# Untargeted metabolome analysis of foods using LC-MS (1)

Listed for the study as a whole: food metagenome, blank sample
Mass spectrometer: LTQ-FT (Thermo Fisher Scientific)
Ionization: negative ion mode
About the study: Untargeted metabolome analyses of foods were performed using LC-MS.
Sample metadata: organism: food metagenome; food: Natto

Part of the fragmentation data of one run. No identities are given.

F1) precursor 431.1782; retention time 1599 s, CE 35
202.0871:2%|282.1539:6%|300.0687:8%|302.2435:3%|386.3376:5%|387.2963:5%|395.2805:9%|400.3238:3%|401.4289:2%|413.1502:100%

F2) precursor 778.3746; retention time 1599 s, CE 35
585.4130:17%|629.4844:13%|647.4113:13%|690.4213:11%|691.4695:16%|704.4188:16%|716.4465:6%|734.4123:100%|748.4302:20%|760.3779:22%

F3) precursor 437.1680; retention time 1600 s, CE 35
127.9913:5%|144.9027:2%|167.0493:4%|256.2304:3%|291.1111:100%|392.3955:6%|406.2812:3%|407.3897:2%|418.2824:4%|419.2222:31%

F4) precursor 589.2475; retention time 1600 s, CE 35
425.2526:11%|487.3983:3%|523.3854:5%|544.2814:19%|545.3746:7%|553.3678:10%|555.4202:6%|558.2695:3%|570.3466:52%|571.3099:100%

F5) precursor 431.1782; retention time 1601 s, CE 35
282.0556:6%|300.1137:9%|302.2691:5%|315.2875:3%|386.1849:7%|387.3213:6%|395.2802:10%|400.3027:7%|412.2556:12%|413.2170:100%

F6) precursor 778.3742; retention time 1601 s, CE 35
585.4229:20%|629.3801:12%|647.5012:9%|690.4139:9%|691.4557:17%|704.4728:17%|716.4356:6%|734.3931:100%|748.3781:21%|760.3909:20%

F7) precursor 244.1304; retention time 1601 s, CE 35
113.0230:21%|130.0607:52%|183.2102:1%|200.1369:4%|210.0445:11%|227.0336:100%

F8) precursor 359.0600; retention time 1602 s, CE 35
127.9224:24%|191.0330:17%|209.1320:20%|229.1397:54%|242.2681:8%|243.1758:8%|257.1613:11%|314.2618:100%|315.2812:27%|341.2136:30%

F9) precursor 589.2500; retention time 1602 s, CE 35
425.2797:8%|487.3306:4%|514.2922:3%|523.3497:4%|544.3293:17%|545.4125:8%|553.2776:9%|555.4471:5%|570.3435:56%|571.2726:100%

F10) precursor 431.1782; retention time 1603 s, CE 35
202.1183:2%|282.0684:5%|300.0590:10%|302.2087:4%|369.2364:3%|386.1469:3%|387.2069:6%|395.2890:8%|400.3044:3%|413.1559:100%

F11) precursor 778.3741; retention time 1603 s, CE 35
585.3231:22%|629.3540:13%|647.4582:12%|690.3914:10%|691.4633:15%|704.5196:19%|733.9293:9%|734.5410:100%|748.3838:21%|760.3699:27%

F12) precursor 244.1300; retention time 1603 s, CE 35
113.0049:25%|130.0668:54%|183.1392:2%|200.0214:6%|210.0807:11%|227.0239:100%

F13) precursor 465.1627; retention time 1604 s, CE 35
291.2285:5%|300.1318:2%|318.2032:2%|364.3829:3%|393.1143:2%|403.3162:2%|421.2328:17%|435.3963:3%|447.2348:100%|455.6589:1%

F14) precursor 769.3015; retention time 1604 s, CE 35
480.1466:4%|560.2734:2%|653.7027:2%|707.3666:9%|724.6431:7%|725.5042:10%|733.3873:6%|738.7862:2%|739.6693:2%|751.3440:100%

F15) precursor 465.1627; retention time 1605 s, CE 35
291.1614:4%|300.0760:1%|318.2852:2%|350.3417:1%|364.2571:2%|403.3377:1%|421.1738:16%|435.2880:1%|447.1941:100%

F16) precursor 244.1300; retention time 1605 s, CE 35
112.8906:25%|130.0005:52%|183.1550:1%|200.1699:4%|210.0353:11%|226.2240:7%|227.0898:100%

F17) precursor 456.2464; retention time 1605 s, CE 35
145.0485:3%|309.2653:1%|340.4133:2%|341.3518:2%|355.3000:3%|412.2469:100%|426.3231:1%|437.2908:4%|438.3044:7%|439.2504:1%

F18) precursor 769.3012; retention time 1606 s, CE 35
560.3826:4%|654.6081:5%|707.5247:4%|721.5457:3%|724.5656:6%|725.4229:14%|739.4575:4%|750.7170:11%|751.3691:100%|752.3114:3%

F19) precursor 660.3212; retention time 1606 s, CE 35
530.5463:2%|598.4438:3%|615.4636:5%|616.4585:5%|623.2705:2%|624.3577:3%|630.4111:2%|641.6037:20%|642.3769:100%|643.3560:2%

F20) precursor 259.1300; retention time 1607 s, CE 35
128.0112:7%|130.0132:5%|215.1417:1%|241.1181:100%

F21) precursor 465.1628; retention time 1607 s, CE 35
291.1246:2%|300.0564:1%|318.2266:2%|364.1876:1%|402.3669:1%|420.3847:2%|421.2460:4%|435.3665:1%|447.2348:100%

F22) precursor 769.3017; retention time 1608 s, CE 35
560.4529:4%|654.1006:3%|669.4875:3%|671.5070:3%|707.5538:3%|725.4394:10%|733.2892:4%|739.2676:6%|750.8005:15%|751.4504:100%

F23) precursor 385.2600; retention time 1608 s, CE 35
130.0039:9%|145.1151:4%|212.1754:2%|237.1787:6%|254.1737:4%|297.2541:2%|341.2907:8%|343.2895:27%|355.1519:4%|368.2534:100%

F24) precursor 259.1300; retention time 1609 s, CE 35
127.9514:7%|130.0247:6%|215.1217:1%|241.1066:100%

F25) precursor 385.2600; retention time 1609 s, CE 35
130.0035:7%|145.0927:3%|212.1187:4%|237.1309:6%|254.1214:5%|299.3132:3%|341.3855:6%|343.2818:21%|355.2828:4%|368.2468:100%

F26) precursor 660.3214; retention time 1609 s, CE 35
399.3005:1%|598.4710:2%|615.3300:3%|616.3912:2%|623.5653:1%|624.4318:2%|625.3665:1%|641.6872:15%|642.3718:100%

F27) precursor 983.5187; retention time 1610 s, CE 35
495.3590:13%|512.3845:3%|530.4584:6%|592.2328:1%|836.4625:2%|854.4885:2%|921.3854:2%|947.5129:6%|964.5093:15%|965.5869:100%

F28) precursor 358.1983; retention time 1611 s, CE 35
127.9250:45%|130.1339:7%|146.0713:6%|209.0728:36%|229.1842:100%|242.2034:11%|243.2351:10%|257.2615:9%|314.2675:80%|340.2885:8%

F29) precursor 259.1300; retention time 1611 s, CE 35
127.9365:8%|130.0839:6%|215.1582:1%|241.0941:100%

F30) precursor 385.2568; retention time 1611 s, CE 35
130.0001:7%|145.1013:1%|212.1627:2%|237.2816:6%|254.1488:4%|299.2406:3%|341.3292:7%|343.2888:27%|355.2378:3%|368.2696:100%
